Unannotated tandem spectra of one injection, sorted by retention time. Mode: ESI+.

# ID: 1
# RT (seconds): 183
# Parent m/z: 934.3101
112.1111	8.8
224.0679	3.5
252.0624	2.4
363.1682	73.9
364.1704	13.1
365.1646	21.6
366.1653	2.7
427.1665	100.0
428.1688	20.8
429.1632	29.5
430.1649	6.0

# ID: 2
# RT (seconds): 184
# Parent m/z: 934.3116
112.1118	8.9
224.0666	3.3
252.0624	4.0
363.1671	74.6
364.1714	15.3
365.1655	26.0
366.1673	4.0
427.1659	100.0
428.1696	16.7
429.1636	34.5
430.1658	6.9

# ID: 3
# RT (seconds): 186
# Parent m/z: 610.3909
87.0438	3.1
89.0591	29.6
133.0851	29.4
134.0881	2.5
177.1109	13.8
221.1390	3.1
265.1642	2.7
591.3587	46.4
592.3610	12.2
593.3639	3.0
608.3858	100.0
610.3916	6.4

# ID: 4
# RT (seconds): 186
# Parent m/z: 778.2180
160.0421	14.5
166.0311	7.5
173.0689	9.2
174.0520	7.8
182.0282	22.2
201.0666	12.1
208.0434	24.3
217.0667	12.3
225.0695	17.2
259.0737	13.9
264.0976	8.1
271.0739	45.2
287.0851	8.9
305.1237	8.3
328.0964	74.9
329.0942	10.8
333.0891	59.6
427.1647	11.7
461.1475	38.3
462.1485	10.1
463.1462	7.8
487.1310	20.8
508.1479	13.5
619.1799	22.2
620.1781	20.3
621.1880	10.9
734.2233	12.8
778.2209	100.0

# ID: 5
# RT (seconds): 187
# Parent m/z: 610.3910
87.0430	3.4
89.0592	26.8
131.0699	2.0
133.0848	28.8
177.1113	11.7
221.1385	3.2
265.1646	2.1
591.3586	45.2
592.3610	13.5
593.3667	2.6
608.3859	100.0
610.3918	6.2

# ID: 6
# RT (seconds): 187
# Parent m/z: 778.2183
106.0641	23.5
140.0179	8.9
160.0426	16.4
166.0306	17.5
173.0696	9.7
182.0268	33.7
200.0391	11.7
201.0672	17.5
208.0423	47.0
213.0636	15.5
217.0613	11.3
220.1060	14.4
225.0670	13.2
259.0708	22.9
264.0973	9.4
271.0735	71.4
282.0956	8.3
328.0960	93.0
329.0982	17.2
333.0899	40.3
334.0899	9.3
461.1497	44.3
464.1570	14.6
487.1351	27.2
508.1492	20.3
619.1825	40.0
620.1880	13.6
778.2165	100.0

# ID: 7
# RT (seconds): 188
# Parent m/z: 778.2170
106.0639	12.0
160.0409	13.0
166.0307	11.8
173.0679	11.0
182.0255	41.6
200.0375	12.6
201.0652	13.6
208.0429	28.0
213.0672	12.9
225.0678	22.0
254.0497	13.0
259.0705	18.8
264.0958	13.6
271.0737	65.9
272.0745	15.8
292.0899	11.4
328.0943	86.2
329.1003	19.1
333.0880	59.7
461.1465	48.0
462.1494	11.8
487.1307	25.4
488.1335	17.1
575.1836	15.2
619.1804	41.9
620.1786	19.0
734.2300	13.6
778.2137	100.0

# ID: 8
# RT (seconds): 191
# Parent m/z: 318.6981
80.0539	17.5
87.0450	3.8
89.0589	100.0
90.0624	3.0
102.0672	18.8
107.0688	3.7
111.0722	6.6
117.0894	2.3
124.0802	16.9
133.0849	87.0
134.0884	6.6
142.0900	3.6
146.0930	10.9
155.0978	23.0
168.1061	3.6
177.1115	40.6
199.1228	5.0
221.1358	4.3
226.0720	2.4
239.1582	2.4
241.0973	8.8
242.1009	3.6
255.1101	3.7
256.0983	2.7
265.1636	2.5
283.1048	7.4
301.1182	9.2
302.1001	2.4

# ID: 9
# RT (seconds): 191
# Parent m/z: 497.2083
124.1111	29.0
125.1149	3.1
169.1336	3.5
182.1534	24.3
183.1508	5.5
209.1647	5.3
224.0678	2.1
252.0625	3.3
287.1512	3.4
339.1926	2.3
359.1704	2.2
375.1677	100.0
376.1707	19.4
377.1655	29.5
378.1690	5.6
433.2090	45.2
434.2115	14.5
435.2061	13.6
436.2101	3.4
439.1660	48.7
440.1704	12.0
441.1648	15.6
442.1659	2.7
494.1362	2.0
495.1377	7.7
497.2080	36.8

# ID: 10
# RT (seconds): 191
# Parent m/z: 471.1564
86.0592	26.2
125.0591	9.7
128.1060	20.7
129.1094	2.2
156.1017	25.2
157.1046	2.5
170.1158	2.8
184.0960	100.0
185.0995	9.6
206.0590	2.5
224.0671	2.9
252.0620	2.3
275.0747	2.4
293.0901	5.8
330.1089	6.9
332.1073	2.1
348.1199	12.9
349.1227	2.1
350.1178	4.9
379.1638	6.4
389.1473	14.1
390.1510	4.0
391.1457	5.0
407.1570	44.2
408.1601	8.2
409.1567	10.5

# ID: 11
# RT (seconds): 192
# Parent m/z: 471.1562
86.0593	19.8
125.0587	5.2
128.1063	16.2
156.1010	19.8
184.0960	100.0
185.0994	8.5
224.0681	2.7
293.0896	4.1
330.1106	4.8
348.1205	11.0
349.1233	2.0
350.1189	4.1
379.1629	6.2
389.1466	13.8
390.1477	2.8
391.1464	4.5
407.1575	44.4
408.1609	9.2
409.1541	12.3

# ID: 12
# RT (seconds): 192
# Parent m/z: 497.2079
124.1115	48.3
125.1150	6.2
169.1339	4.8
180.1370	3.6
182.1534	29.7
183.1528	6.6
209.1649	6.9
252.0618	5.2
265.1888	3.2
287.1499	3.5
313.1697	2.7
339.1904	2.9
375.1686	100.0
376.1720	21.6
377.1650	29.2
378.1683	5.6
431.1943	10.9
432.1996	2.5
433.2092	29.7
434.2100	8.8
435.2086	8.4
439.1675	36.3
440.1677	7.9
441.1635	14.1
494.1382	3.9
495.1365	9.8
495.1919	6.2
497.2079	27.7

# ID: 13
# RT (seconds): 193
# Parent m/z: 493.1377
108.0426	5.9
124.1113	46.7
179.0924	11.2
180.1385	18.5
182.1530	24.4
205.0936	7.0
209.1649	6.9
225.1594	7.0
252.0613	5.9
262.1284	6.2
263.1358	4.4
265.1874	8.8
287.1503	6.2
303.1328	6.4
305.1448	15.4
343.1802	4.5
367.1467	4.3
371.1808	12.6
375.1683	100.0
377.1666	10.4
413.1431	7.9
431.1950	42.6
432.1982	7.4
433.2052	15.0
439.1643	26.5
457.1640	11.0
458.1598	5.2
493.1373	84.1

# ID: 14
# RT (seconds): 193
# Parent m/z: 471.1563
86.0593	16.7
125.0587	4.6
128.1062	12.0
156.1011	19.5
184.0960	100.0
185.0999	9.5
224.0669	2.3
293.0895	3.0
330.1096	5.1
348.1197	12.6
349.1234	2.0
350.1208	2.6
379.1630	5.6
381.1598	2.7
389.1463	15.8
390.1481	2.8
391.1463	5.0
407.1577	42.5
408.1612	8.4
409.1551	15.4
410.1569	2.4

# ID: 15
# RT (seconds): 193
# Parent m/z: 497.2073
124.1113	47.9
125.1141	4.1
169.1339	4.7
180.1376	12.2
181.1429	2.7
182.1533	25.2
183.1530	5.2
209.1639	4.9
225.1599	4.2
252.0632	5.3
265.1895	5.5
287.1501	3.1
375.1681	100.0
376.1714	22.5
377.1659	26.8
378.1695	4.1
415.1981	2.5
431.1951	21.7
432.1967	4.9
433.2064	23.2
434.2085	6.8
435.2081	7.5
439.1660	44.1
440.1700	8.6
441.1637	12.9
495.1345	8.7
495.1917	16.5
497.2057	25.7

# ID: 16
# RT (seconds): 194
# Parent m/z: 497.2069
124.1112	40.5
125.1156	3.5
169.1330	2.4
180.1369	7.6
182.1530	14.6
209.1648	3.3
252.0645	4.8
265.1923	2.6
287.1517	3.2
313.1697	2.1
375.1672	100.0
376.1711	22.8
377.1651	33.4
378.1700	3.8
431.1935	15.7
432.1952	4.4
433.2076	34.1
434.2133	8.3
435.2074	8.6
439.1661	52.0
440.1712	12.5
441.1646	15.2
495.1331	4.2
495.1936	14.8
497.2063	27.7

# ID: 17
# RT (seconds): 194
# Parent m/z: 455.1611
140.1064	91.7
141.1097	7.9
158.1166	4.2
319.1426	3.8
373.1531	6.5
375.1508	2.5
391.1626	100.0
392.1660	17.2
393.1606	25.6
394.1613	2.4
439.1662	3.7
455.1619	4.4

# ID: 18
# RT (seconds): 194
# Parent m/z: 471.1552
86.0598	30.1
124.1125	4.9
125.0594	8.5
128.1054	18.7
140.1064	7.8
156.1010	19.2
170.1163	30.7
171.1202	4.7
184.0961	100.0
185.0996	6.4
206.0573	4.1
224.0676	3.7
293.0872	7.1
330.1107	7.0
348.1214	13.2
349.1243	4.5
350.1190	4.1
361.1564	4.9
375.1673	3.1
379.1628	8.8
389.1472	22.5
391.1559	12.4
407.1587	42.5
408.1610	10.2
409.1592	11.4
421.1717	7.6
455.1609	3.0
469.1791	13.6

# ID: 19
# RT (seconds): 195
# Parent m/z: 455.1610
140.1063	61.5
141.1090	4.8
319.1415	2.3
373.1517	7.1
391.1628	100.0
392.1660	16.9
393.1604	27.5
394.1643	2.9
455.1617	3.6

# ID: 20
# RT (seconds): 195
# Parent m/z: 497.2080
124.1114	45.8
125.1149	4.8
169.1325	2.9
182.1530	13.6
209.1635	3.6
252.0611	4.9
287.1497	2.6
375.1676	100.0
376.1713	19.0
377.1654	25.1
378.1689	4.5
431.1956	2.8
433.2088	16.8
434.2155	4.2
435.2070	4.9
439.1661	37.2
440.1674	7.1
441.1637	13.3
495.1903	2.4
497.2075	16.0

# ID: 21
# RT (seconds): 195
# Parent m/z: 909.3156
140.1062	38.3
141.1091	3.6
319.1401	3.3
373.1516	7.7
374.1562	2.0
375.1490	2.8
391.1626	100.0
392.1665	18.8
393.1616	30.7
394.1632	4.7
455.1610	44.4
456.1641	9.4
457.1603	15.7
458.1678	3.1

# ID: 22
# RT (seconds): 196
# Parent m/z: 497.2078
124.1112	45.0
125.1146	6.3
133.0865	2.0
169.1311	2.1
182.1530	12.9
184.1678	2.1
209.1642	4.5
252.0636	4.1
287.1527	4.0
313.1688	2.7
375.1673	100.0
376.1707	20.2
377.1656	27.5
378.1682	3.2
433.2112	16.8
434.2131	4.3
435.2079	6.7
439.1667	38.1
440.1707	8.9
441.1626	12.5
442.1687	2.2
497.2068	19.5

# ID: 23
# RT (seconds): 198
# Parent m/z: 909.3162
140.1062	41.7
141.1099	4.0
319.1411	3.0
331.1409	2.3
373.1521	10.6
375.1497	3.1
391.1628	100.0
392.1657	19.1
393.1600	30.2
394.1634	4.7
455.1608	53.1
456.1642	11.5
457.1588	17.2
458.1622	2.9

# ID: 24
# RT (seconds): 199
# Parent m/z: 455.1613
140.1063	67.9
141.1095	5.8
319.1426	2.4
373.1519	8.6
375.1493	2.4
391.1628	100.0
392.1663	18.2
393.1601	27.2
394.1638	3.2
455.1609	4.3

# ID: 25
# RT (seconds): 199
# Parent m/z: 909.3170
140.1065	44.6
141.1095	3.3
319.1412	2.5
331.1411	2.2
373.1518	12.0
374.1548	2.0
375.1510	2.8
391.1633	100.0
392.1665	19.6
393.1606	30.2
394.1640	4.9
455.1612	49.5
456.1657	11.3
457.1584	15.3
458.1616	3.0

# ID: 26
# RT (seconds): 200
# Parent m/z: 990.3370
128.0526	2.4
132.0448	2.0
143.0811	48.3
144.0835	3.6
160.0422	16.6
174.0580	10.7
218.0913	4.2
259.0717	2.5
274.1174	3.1
304.1105	4.0
333.0907	9.0
350.1172	48.4
351.1195	8.0
352.1136	2.8
376.0957	2.4
377.1464	4.7
391.1620	2.3
394.1068	21.4
395.1092	4.4
492.1902	8.1
536.1819	100.0
537.1857	26.1
538.1839	8.5

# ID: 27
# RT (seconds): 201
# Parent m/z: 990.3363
143.0805	47.0
144.0841	3.8
160.0416	16.6
174.0581	10.8
218.0918	3.4
274.1179	3.4
304.1103	2.8
333.0905	9.0
350.1165	50.8
351.1182	11.0
376.0960	2.4
377.1429	4.3
394.1072	21.9
395.1094	5.1
492.1884	8.3
493.1891	2.4
536.1813	100.0
537.1832	25.9
538.1841	7.6

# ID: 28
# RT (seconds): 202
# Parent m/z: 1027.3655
128.0514	2.4
143.0808	32.6
147.0898	2.2
160.0427	3.4
174.0576	17.8
175.0619	3.0
218.0909	3.9
304.1139	5.2
307.1135	4.8
350.1164	100.0
351.1189	16.0
352.1160	7.5
394.1041	4.2
492.1905	93.4
493.1957	26.3
494.1907	7.0
536.1824	11.4
537.1826	2.9
983.3715	2.9
984.3851	3.7
1023.5571	16.4
1024.5587	8.1
1025.5643	3.9
1027.3604	5.3

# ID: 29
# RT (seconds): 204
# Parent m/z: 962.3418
128.0523	3.1
143.0805	30.6
147.0917	2.6
165.0650	3.1
174.0578	15.6
218.0917	7.1
304.1112	4.5
307.1173	2.3
350.1162	100.0
351.1196	17.3
352.1189	6.1
492.1919	83.5
493.1942	20.3
494.1927	5.6
514.1752	2.9

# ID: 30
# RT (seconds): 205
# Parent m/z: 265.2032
88.0756	5.1
112.1101	2.7
126.0911	1.4
140.1068	1.0
145.0992	1.0
147.0928	0.8
157.1051	1.0
159.1147	1.1
171.1140	0.9
173.1331	1.3
185.1308	0.8
192.1405	0.8
198.1555	11.9
199.0359	0.9
202.1576	1.1
205.1627	2.4
206.1732	5.8
207.1609	12.7
208.1647	0.9
214.1669	1.2
215.1795	2.5
235.1751	33.7
236.1779	1.6
244.1807	33.9
245.1807	4.1
253.1928	1.3
256.1977	1.3
265.2030	100.0

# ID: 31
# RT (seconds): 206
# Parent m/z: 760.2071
115.0491	7.8
132.0433	8.4
140.0155	22.0
143.0813	7.3
160.0403	34.6
166.0314	39.9
182.0258	34.5
194.0255	9.0
201.0666	9.4
208.0415	81.4
209.0443	13.3
225.0682	25.3
234.0886	7.7
254.0474	10.6
259.0690	16.0
271.0741	83.5
272.0774	8.9
328.0949	8.9
333.0893	33.9
445.1187	18.2
469.1146	10.2
487.1277	40.2
488.1340	13.1
601.1696	59.5
602.1764	16.3
646.1622	29.8
647.1623	9.8
760.2046	100.0

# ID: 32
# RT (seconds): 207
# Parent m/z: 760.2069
132.0438	14.2
140.0154	32.1
160.0418	37.3
166.0312	36.3
182.0261	42.2
201.0646	13.8
208.0418	99.8
209.0462	9.4
225.0676	27.4
234.0850	9.0
246.0892	8.6
254.0476	8.8
259.0702	15.8
271.0739	82.8
272.0786	10.8
328.0956	8.6
333.0902	39.7
334.0907	8.6
376.0957	7.8
445.1176	20.3
446.1789	8.6
469.1179	11.7
487.1287	37.2
601.1693	52.0
602.1788	20.8
646.1638	30.0
647.1699	8.9
760.2081	100.0

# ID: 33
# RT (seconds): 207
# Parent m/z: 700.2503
114.0351	4.4
132.0435	17.0
143.0805	100.0
144.0849	5.9
160.0417	41.1
173.0697	14.7
201.0638	19.1
213.0654	12.5
217.0612	6.2
218.0264	5.4
259.0708	21.7
260.0732	5.0
274.1183	6.8
287.0838	4.5
333.0891	85.3
334.0938	13.1
376.0952	40.3
377.0951	6.7
381.1300	4.5
505.1947	7.0
518.1701	23.6
519.1678	7.1
523.2062	17.4
558.1749	31.7
559.1767	9.8
680.2248	5.8
682.2356	9.2
700.2493	96.8

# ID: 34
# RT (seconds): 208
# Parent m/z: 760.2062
140.0156	29.3
160.0415	33.0
166.0312	45.3
173.0702	10.7
182.0265	44.6
208.0414	78.5
209.0452	10.5
225.0679	25.0
234.0895	8.6
246.0859	11.3
254.0498	11.2
259.0715	14.8
271.0735	95.1
272.0763	10.4
328.0934	13.1
333.0898	37.1
411.1736	15.8
427.1084	12.9
445.1179	23.0
446.1788	12.9
469.1184	9.1
487.1272	36.8
488.1310	11.2
601.1710	68.8
602.1680	18.4
646.1628	30.8
647.1679	14.6
760.2070	100.0

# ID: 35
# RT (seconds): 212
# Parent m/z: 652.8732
87.0427	11.3
89.0587	67.6
133.0846	75.0
177.1118	29.3
199.0964	6.7
239.1503	7.9
243.1207	8.2
261.1298	7.3
305.1564	10.5
327.1998	7.7
331.1750	7.4
349.1814	9.2
393.2097	13.0
419.2262	6.7
437.2366	11.0
481.2610	13.0
633.3729	25.9
633.8748	15.9
634.3772	7.6
641.8862	33.4
642.3843	30.6
642.8884	12.9
644.3627	100.0
644.8647	62.4
645.3648	20.5
650.4044	7.6
650.8967	7.4
652.8657	70.0

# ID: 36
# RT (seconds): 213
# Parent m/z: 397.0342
115.0480	3.2
139.0068	6.1
140.0157	18.1
141.0229	67.3
142.0285	13.6
143.0206	2.7
143.0802	4.4
143.9917	5.1
152.0681	2.3
160.0421	6.6
165.0224	2.5
171.9870	100.0
172.9902	15.1
173.9847	9.3
182.0254	3.7
183.0336	34.4
184.0421	49.3
185.0440	2.6
196.9966	6.7
213.9980	29.1
215.0051	9.5
272.1440	2.6
355.0247	39.9
356.0235	5.7
379.0229	9.8
381.0349	3.0
395.1951	2.9
397.0332	73.0

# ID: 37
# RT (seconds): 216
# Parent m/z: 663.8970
87.0426	18.6
89.0590	98.5
95.0483	6.6
133.0849	100.0
137.0591	11.9
177.1108	46.2
195.1226	8.5
199.0944	8.5
221.1371	14.5
239.1518	12.5
243.1217	7.8
261.1265	8.1
283.1752	10.4
287.1495	7.7
305.1564	19.3
327.1938	7.4
331.1723	12.7
341.1461	6.9
349.1818	18.1
375.1988	7.7
393.2094	11.6
437.2337	29.4
481.2603	12.8
525.2910	17.5
655.3862	44.9
655.8831	35.8
656.3873	14.9
663.8952	48.6

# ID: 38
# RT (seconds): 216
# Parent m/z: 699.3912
87.0427	11.7
89.0592	41.6
133.0847	55.3
134.0893	5.4
177.1107	30.0
221.1368	6.9
243.1215	6.6
261.1300	11.0
283.1750	5.5
287.1460	5.1
305.1544	10.6
327.2010	5.3
331.1739	5.6
349.1814	15.0
393.2081	15.3
437.2357	20.5
481.2636	21.2
482.2650	4.9
525.2861	17.9
569.3150	7.6
613.3397	6.0
688.3870	99.2
688.8896	71.0
689.3940	30.8
689.8877	8.2
696.3713	61.4
696.8953	100.0
697.4003	59.0

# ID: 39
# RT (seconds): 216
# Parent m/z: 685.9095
87.0428	16.8
89.0590	80.3
111.0438	9.0
133.0852	100.0
134.0892	7.3
155.0690	6.7
177.1107	36.0
195.1221	7.4
221.1373	10.6
243.1250	6.7
261.1318	12.3
283.1755	9.9
287.1486	8.6
305.1552	9.5
327.1975	12.4
331.1759	7.5
349.1797	12.6
375.2001	8.6
393.2102	14.0
419.2295	7.0
437.2365	14.9
481.2591	15.2
525.2918	13.9
569.3162	10.1
677.3985	45.3
677.8975	29.2
678.4005	9.3
685.9112	41.9

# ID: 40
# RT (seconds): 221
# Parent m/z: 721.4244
87.0426	11.5
89.0588	71.2
113.0589	6.4
133.0848	100.0
155.0691	6.5
175.0952	7.3
177.1108	43.7
221.1386	15.2
239.1489	10.8
243.1203	6.1
265.1626	8.9
283.1729	15.0
287.1474	9.4
327.1992	13.2
331.1729	10.0
371.2298	10.7
375.2027	8.8
415.2487	7.0
419.2261	8.4
437.2376	6.4
503.3074	10.5
710.4046	19.0
710.9048	14.4
711.4030	8.6
718.3849	20.8
718.9092	36.8
719.4127	27.1
719.9138	9.3

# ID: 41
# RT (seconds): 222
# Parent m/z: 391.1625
140.1061	100.0
141.1107	4.7
252.0625	2.4
373.1495	9.1
391.1630	65.8

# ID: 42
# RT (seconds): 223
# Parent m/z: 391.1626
89.0576	4.4
112.1144	3.4
114.0364	6.4
120.0174	2.1
132.0428	3.0
133.0870	3.8
140.0156	13.1
140.1062	100.0
141.1101	6.4
143.0791	20.6
149.0033	2.0
160.0418	17.6
166.0335	7.0
177.1111	3.3
182.0294	4.8
186.1116	2.7
208.0385	8.4
373.1502	7.8
375.1400	2.1
391.1607	72.1

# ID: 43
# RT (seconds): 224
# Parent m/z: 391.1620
112.1126	2.8
140.1064	100.0
141.1081	7.0
160.0406	2.2
319.1401	2.1
331.1408	2.7
373.1504	6.9
375.1520	2.5
391.1626	53.8

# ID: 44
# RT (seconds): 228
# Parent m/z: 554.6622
87.0426	14.6
89.0590	100.0
90.0626	6.4
99.0426	6.2
102.0664	3.9
107.0724	4.6
111.0445	3.9
131.0690	5.8
133.0853	90.2
134.0875	7.0
155.0989	6.7
175.0956	6.3
177.1114	45.0
178.1142	4.4
221.1380	10.8
236.1275	6.0
239.1473	5.7
265.1676	3.9
283.1739	8.6
287.1476	5.9
327.2037	6.1
371.2298	7.3
375.2021	4.2
393.2103	3.9
415.2543	10.2
459.2811	9.3
481.2650	5.3
503.3073	7.3

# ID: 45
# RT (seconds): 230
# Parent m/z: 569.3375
87.0428	13.6
89.0590	100.0
99.0420	4.4
131.0699	4.9
133.0853	92.9
134.0897	5.3
137.0589	4.9
155.1002	5.0
157.0873	7.1
175.0941	10.8
177.1108	49.5
178.1160	6.9
199.1211	4.5
221.1382	15.5
239.1462	6.8
265.1648	6.1
283.1744	5.8
287.1503	4.6
327.1988	9.9
371.2263	5.9
375.1993	4.8
415.2541	10.7
423.1730	16.1
459.2796	6.0
481.2644	4.6
503.3076	6.4
525.2932	5.8
547.3311	5.0

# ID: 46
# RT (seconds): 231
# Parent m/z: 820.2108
132.0434	13.6
140.0173	18.5
143.0799	51.6
160.0414	28.3
171.9881	32.1
184.0422	63.4
185.0451	12.0
213.9977	34.2
240.0132	29.0
257.0391	65.9
258.0421	8.4
259.0728	8.9
303.0457	100.0
304.0486	11.7
305.0447	9.4
333.0923	40.1
336.0670	12.0
360.0693	11.3
473.0951	13.4
477.0895	12.4
501.0923	8.2
519.0978	33.4
520.1000	11.3
661.1780	60.4
662.1766	23.4
678.1357	27.5
679.1387	10.4
820.2084	80.9

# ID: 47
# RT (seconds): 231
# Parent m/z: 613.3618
87.0428	18.6
89.0590	80.9
113.0582	4.8
131.0699	6.1
133.0847	100.0
134.0882	6.2
137.0591	6.5
143.0765	4.7
155.0694	5.9
166.0900	4.4
175.0956	8.9
177.1115	48.3
221.1365	9.7
265.1646	5.3
283.1715	7.3
305.1534	4.9
327.2017	5.3
371.2259	8.2
415.2515	5.4
437.2357	6.2
459.2803	9.7
481.2621	8.3
503.3020	4.5
525.2872	12.0
547.3342	4.8
569.3128	7.5
606.0189	6.6
606.3483	4.8

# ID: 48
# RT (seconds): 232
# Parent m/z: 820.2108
89.0603	12.8
133.0834	15.1
140.0154	25.4
143.0813	42.7
160.0415	22.3
171.9874	13.9
184.0430	41.2
213.9987	29.4
240.0129	17.6
257.0403	30.3
258.0426	13.5
259.0692	12.5
303.0464	77.4
304.0486	25.7
333.0903	41.3
336.0656	11.4
473.0979	15.0
477.0907	17.5
519.0972	37.7
661.1735	59.5
662.1769	17.2
678.1320	18.4
679.1396	13.4
816.1255	13.4
817.4518	24.9
817.7918	17.7
818.1210	16.6
820.2081	100.0

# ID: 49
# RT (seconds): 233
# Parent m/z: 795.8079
89.0588	70.1
124.1135	11.0
133.0852	100.0
134.0881	8.4
177.1114	44.1
221.1362	10.2
239.1452	7.7
265.1638	7.5
283.1760	20.1
284.1764	5.6
327.2028	25.1
328.2032	9.1
353.2185	9.4
361.1534	12.4
371.2280	21.5
372.2321	5.5
375.1616	6.6
393.2096	8.2
415.2521	16.2
437.2309	16.7
459.2773	10.3
481.2608	8.0
503.3089	11.1
525.2939	11.1
547.3312	9.9
569.3119	7.8
591.3616	6.4
613.3459	6.8

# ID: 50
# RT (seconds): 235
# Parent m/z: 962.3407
89.0581	22.0
106.0639	25.4
112.1100	24.7
133.0845	21.0
143.0810	13.9
169.1348	15.8
217.0639	13.5
248.1395	44.1
276.1341	70.4
320.1251	14.3
333.0918	21.1
333.1544	31.9
345.1546	12.9
363.1663	100.0
364.1770	19.1
375.1681	24.4
420.1873	37.2
439.1646	14.5
455.1555	13.2
553.2488	18.2
579.2297	16.3
739.3052	20.5
854.3508	22.9
855.3569	15.3
898.3375	50.6
899.3520	49.0
900.3404	33.7
962.3309	30.3

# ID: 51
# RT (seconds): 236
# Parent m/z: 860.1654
87.0428	25.9
89.0584	67.6
131.0701	9.7
133.0844	100.0
177.1108	54.5
221.1367	21.5
261.1400	9.5
283.1728	20.6
305.1552	16.6
309.1893	10.4
349.1830	16.3
371.2292	18.1
388.2564	10.1
393.2109	27.4
415.2517	16.8
432.2775	12.7
437.2346	36.0
439.1738	9.6
459.2734	14.9
481.2595	31.3
482.2642	9.1
525.2889	27.8
526.2939	13.6
569.3137	27.7
613.3422	14.7
858.1767	20.2
858.5156	20.1
860.1587	19.1

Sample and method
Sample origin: Homo sapiens
Acquired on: maXis
Preparation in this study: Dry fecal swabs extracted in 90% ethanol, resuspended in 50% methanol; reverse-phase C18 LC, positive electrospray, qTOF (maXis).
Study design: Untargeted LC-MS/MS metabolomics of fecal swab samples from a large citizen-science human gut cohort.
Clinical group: unhealthy (not otherwise specified)
Material: feces
Extract: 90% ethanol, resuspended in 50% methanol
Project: AmericanGut3K dataset
Accession: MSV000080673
